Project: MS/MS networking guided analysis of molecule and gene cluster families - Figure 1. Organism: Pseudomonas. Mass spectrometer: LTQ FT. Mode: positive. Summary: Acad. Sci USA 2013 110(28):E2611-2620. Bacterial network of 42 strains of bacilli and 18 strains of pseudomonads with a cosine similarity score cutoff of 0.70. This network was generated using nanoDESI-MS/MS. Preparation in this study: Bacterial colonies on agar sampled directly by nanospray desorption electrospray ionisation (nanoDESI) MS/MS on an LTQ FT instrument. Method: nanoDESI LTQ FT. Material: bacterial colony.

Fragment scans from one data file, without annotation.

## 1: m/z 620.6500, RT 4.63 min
206.235 35 / 412.681 169 / 413.475 1000 / 414.427 193 / 492.304 35 / 502.329 46 / 504.279 59 / 505.185 39 / 506.362 50 / 522.201 40 / 523.460 107 / 575.412 71 / 577.420 39 / 601.360 208 / 602.279 224 / 603.298 174 / 604.401 55 / 610.557 55

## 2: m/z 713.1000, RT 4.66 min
371.380 85 / 484.300 66 / 501.476 82 / 527.285 88 / 539.334 75 / 571.473 193 / 584.263 145 / 596.346 110 / 597.396 592 / 598.401 268 / 667.285 92 / 668.415 188 / 669.361 1000 / 670.411 220 / 693.379 404 / 694.365 668 / 695.404 458 / 696.437 175

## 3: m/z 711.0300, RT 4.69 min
367.110 115 / 368.198 120 / 371.224 384 / 500.305 117 / 547.269 97 / 564.431 116 / 581.306 152 / 595.432 151 / 596.311 100 / 597.450 110 / 650.425 114 / 665.478 224 / 666.419 139 / 667.396 218 / 691.278 542 / 692.352 1000 / 693.364 762 / 694.328 256

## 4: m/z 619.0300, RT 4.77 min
409.417 244 / 410.424 522 / 411.421 818 / 413.441 173 / 490.279 186 / 501.473 254 / 503.310 290 / 505.465 212 / 529.307 169 / 547.373 463 / 559.570 149 / 560.232 303 / 561.463 159 / 574.358 292 / 588.172 157 / 600.248 1000 / 601.280 869 / 602.363 156

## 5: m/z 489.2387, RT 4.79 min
208.218 555 / 224.230 334 / 260.242 141 / 263.229 126 / 343.186 153 / 357.189 110 / 358.315 122 / 373.359 132 / 374.248 117 / 375.324 116 / 444.301 113 / 445.223 189 / 446.257 106 / 453.327 129 / 470.206 822 / 471.294 1000 / 472.241 319 / 473.288 123

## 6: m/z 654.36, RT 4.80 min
224.168 127 / 429.417 257 / 430.433 146 / 445.523 147 / 446.453 238 / 447.492 350 / 508.578 107 / 509.271 263 / 525.630 461 / 526.306 1000 / 527.255 327 / 538.352 133 / 539.442 117 / 609.321 183 / 611.335 119 / 635.267 648 / 636.335 684 / 637.300 393

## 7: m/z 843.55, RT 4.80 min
413.458 333 / 422.284 113 / 528.277 198 / 529.240 130 / 530.211 232 / 627.457 118 / 636.282 1000 / 637.330 223 / 714.597 89 / 746.331 193 / 798.253 527 / 799.391 238 / 800.352 99 / 812.511 102 / 824.303 434 / 825.336 426 / 826.403 287 / 827.463 87

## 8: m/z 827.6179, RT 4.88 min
412.396 61 / 485.288 61 / 528.318 1000 / 529.261 265 / 586.397 76 / 618.582 65 / 619.721 75 / 620.496 79 / 681.226 55 / 690.342 64 / 772.291 61 / 782.351 583 / 783.377 288 / 784.499 94 / 791.261 59 / 808.315 277 / 809.296 326 / 810.340 222

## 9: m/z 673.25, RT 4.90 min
347.239 112 / 348.195 146 / 507.860 94 / 509.251 293 / 510.197 632 / 511.250 184 / 526.392 119 / 543.469 234 / 544.352 109 / 557.335 147 / 558.304 182 / 610.446 111 / 628.343 279 / 636.237 134 / 645.454 106 / 654.298 1000 / 655.276 647 / 656.254 220

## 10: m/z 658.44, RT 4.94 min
511.290 54 / 528.393 55 / 529.376 94 / 530.298 60 / 539.289 58 / 542.233 115 / 543.317 57 / 544.338 75 / 596.418 61 / 613.403 54 / 614.388 140 / 621.419 74 / 622.268 116 / 630.437 134 / 631.518 426 / 639.405 1000 / 640.403 569 / 641.382 285

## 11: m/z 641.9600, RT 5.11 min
208.242 208 / 209.214 189 / 226.207 367 / 317.335 167 / 325.310 155 / 422.355 165 / 423.410 387 / 424.337 384 / 425.295 166 / 462.433 150 / 525.298 184 / 596.397 346 / 597.380 161 / 622.341 912 / 623.328 1000 / 624.372 554 / 625.381 188 / 640.387 215

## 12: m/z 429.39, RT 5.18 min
206.153 105 / 208.211 882 / 222.134 111 / 224.279 95 / 244.141 111 / 245.186 123 / 258.239 112 / 260.273 327 / 285.258 117 / 298.169 303 / 300.331 197 / 301.366 343 / 318.364 137 / 386.366 323 / 406.853 125 / 410.206 451 / 411.297 1000 / 412.263 498

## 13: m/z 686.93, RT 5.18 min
434.195 98 / 525.260 92 / 539.342 98 / 553.341 92 / 557.362 249 / 558.440 186 / 570.267 153 / 571.260 190 / 572.252 90 / 623.386 119 / 641.408 160 / 642.385 175 / 650.439 95 / 667.384 874 / 668.323 1000 / 669.300 407 / 670.430 128 / 676.649 114

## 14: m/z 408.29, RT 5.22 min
148.107 623 / 208.200 250 / 213.156 381 / 232.250 505 / 246.204 795 / 247.271 255 / 264.290 506 / 294.150 152 / 308.146 590 / 310.310 248 / 362.410 168 / 364.395 192 / 372.227 194 / 385.719 232 / 389.441 522 / 390.306 1000 / 391.254 328 / 399.114 199

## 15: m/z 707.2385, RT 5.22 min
365.094 269 / 366.085 384 / 561.320 187 / 562.326 166 / 577.348 119 / 579.378 202 / 580.387 179 / 592.342 130 / 593.360 203 / 595.351 103 / 663.375 199 / 664.313 228 / 665.345 124 / 689.416 465 / 690.353 1000 / 691.330 740 / 692.362 183 / 699.165 150

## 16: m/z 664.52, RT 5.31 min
321.173 116 / 456.414 241 / 527.254 403 / 528.181 141 / 535.349 172 / 536.312 359 / 543.277 216 / 548.444 122 / 550.456 146 / 551.489 132 / 619.434 172 / 620.499 189 / 627.398 151 / 636.643 248 / 645.312 830 / 646.321 1000 / 647.333 392 / 648.409 128

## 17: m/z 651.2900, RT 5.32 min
425.431 87 / 443.448 159 / 504.293 115 / 521.329 104 / 522.375 410 / 535.346 154 / 536.344 122 / 537.302 160 / 553.377 114 / 579.395 101 / 606.276 167 / 607.395 398 / 614.337 113 / 622.580 169 / 632.341 1000 / 633.390 611 / 634.311 202 / 641.164 78

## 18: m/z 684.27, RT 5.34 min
521.118 112 / 537.206 113 / 554.497 251 / 555.404 159 / 556.342 205 / 568.307 156 / 569.407 185 / 597.428 151 / 621.554 112 / 639.343 283 / 640.373 214 / 641.231 108 / 647.176 137 / 648.318 156 / 664.742 339 / 665.558 1000 / 666.415 938 / 667.367 337

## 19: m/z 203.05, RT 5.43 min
70.050 106 / 106.047 533 / 116.039 203 / 118.133 123 / 120.092 528 / 129.122 161 / 130.052 126 / 134.166 439 / 136.132 105 / 140.138 147 / 143.162 200 / 148.156 192 / 156.986 290 / 158.070 618 / 184.055 369 / 185.112 1000 / 186.147 252 / 193.941 365

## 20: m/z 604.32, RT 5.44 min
442.310 84 / 456.285 137 / 457.361 100 / 474.366 126 / 475.250 98 / 488.378 181 / 505.273 83 / 506.547 87 / 532.373 107 / 541.474 116 / 559.305 256 / 561.457 92 / 567.335 167 / 568.399 103 / 573.368 103 / 585.347 1000 / 586.314 737 / 587.281 218

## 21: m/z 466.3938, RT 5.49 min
285.184 131 / 303.245 191 / 304.235 74 / 319.356 160 / 320.289 367 / 337.273 299 / 338.317 596 / 350.287 83 / 366.427 68 / 406.326 74 / 421.297 126 / 422.281 163 / 429.445 121 / 430.306 83 / 447.292 1000 / 448.328 867 / 449.279 164 / 456.282 70

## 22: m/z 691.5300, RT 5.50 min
347.205 235 / 348.204 241 / 349.222 35 / 365.120 201 / 366.202 175 / 468.189 47 / 509.195 321 / 510.202 806 / 511.199 160 / 527.191 369 / 528.217 1000 / 529.182 200 / 570.263 54 / 629.254 95 / 630.223 818 / 631.223 167 / 672.271 266 / 673.296 107

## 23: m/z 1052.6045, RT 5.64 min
547.141 226 / 638.380 821 / 682.565 238 / 705.319 241 / 770.783 170 / 797.355 217 / 822.582 186 / 889.331 262 / 939.182 213 / 979.260 201 / 991.139 210 / 1007.713 399 / 1008.613 328 / 1016.667 227 / 1033.353 737 / 1034.424 1000 / 1035.535 326 / 1036.576 255

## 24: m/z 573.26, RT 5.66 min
208.245 104 / 344.200 106 / 409.146 144 / 426.331 154 / 427.225 105 / 441.342 124 / 457.328 113 / 458.328 197 / 507.662 140 / 508.364 134 / 528.234 654 / 529.302 287 / 537.340 98 / 554.288 794 / 555.309 1000 / 556.216 286 / 563.182 131 / 564.064 205

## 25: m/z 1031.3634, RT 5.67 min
366.099 97 / 527.210 1000 / 528.233 713 / 529.435 115 / 689.197 216 / 707.029 94 / 869.411 109 / 870.333 181 / 917.546 117 / 919.481 167 / 951.424 108 / 971.088 219 / 972.155 530 / 973.539 106 / 988.183 96 / 1014.281 341 / 1015.330 354 / 1016.083 167

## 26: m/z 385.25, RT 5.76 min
169.101 240 / 175.219 385 / 208.233 556 / 217.186 269 / 240.212 162 / 251.237 107 / 254.213 194 / 268.129 1000 / 269.147 277 / 271.269 158 / 314.281 243 / 349.235 304 / 350.277 113 / 364.140 167 / 366.134 385 / 367.209 663 / 368.280 668 / 369.257 169

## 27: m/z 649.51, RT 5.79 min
422.374 95 / 423.419 105 / 424.316 179 / 441.471 250 / 520.285 240 / 528.553 112 / 533.276 168 / 534.361 109 / 535.340 102 / 577.356 132 / 603.373 98 / 604.341 231 / 605.376 186 / 612.342 133 / 621.798 305 / 630.400 1000 / 631.434 685 / 632.402 227

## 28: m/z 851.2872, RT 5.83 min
347.153 119 / 348.216 93 / 509.119 245 / 510.214 350 / 527.219 361 / 528.224 437 / 529.153 88 / 671.446 205 / 672.255 555 / 673.356 108 / 689.220 237 / 690.234 1000 / 691.327 172 / 732.275 94 / 791.443 131 / 792.231 912 / 793.268 227 / 834.219 204

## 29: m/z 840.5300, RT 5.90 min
424.371 823 / 425.368 1000 / 426.410 52 / 528.289 111 / 821.338 39 / 822.436 61

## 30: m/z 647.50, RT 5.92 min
422.325 237 / 439.316 220 / 440.500 140 / 517.225 148 / 518.394 366 / 519.301 163 / 527.282 338 / 532.319 196 / 533.309 193 / 549.487 167 / 602.229 179 / 603.303 218 / 610.370 148 / 619.474 201 / 620.503 361 / 628.417 984 / 629.305 1000 / 630.322 243
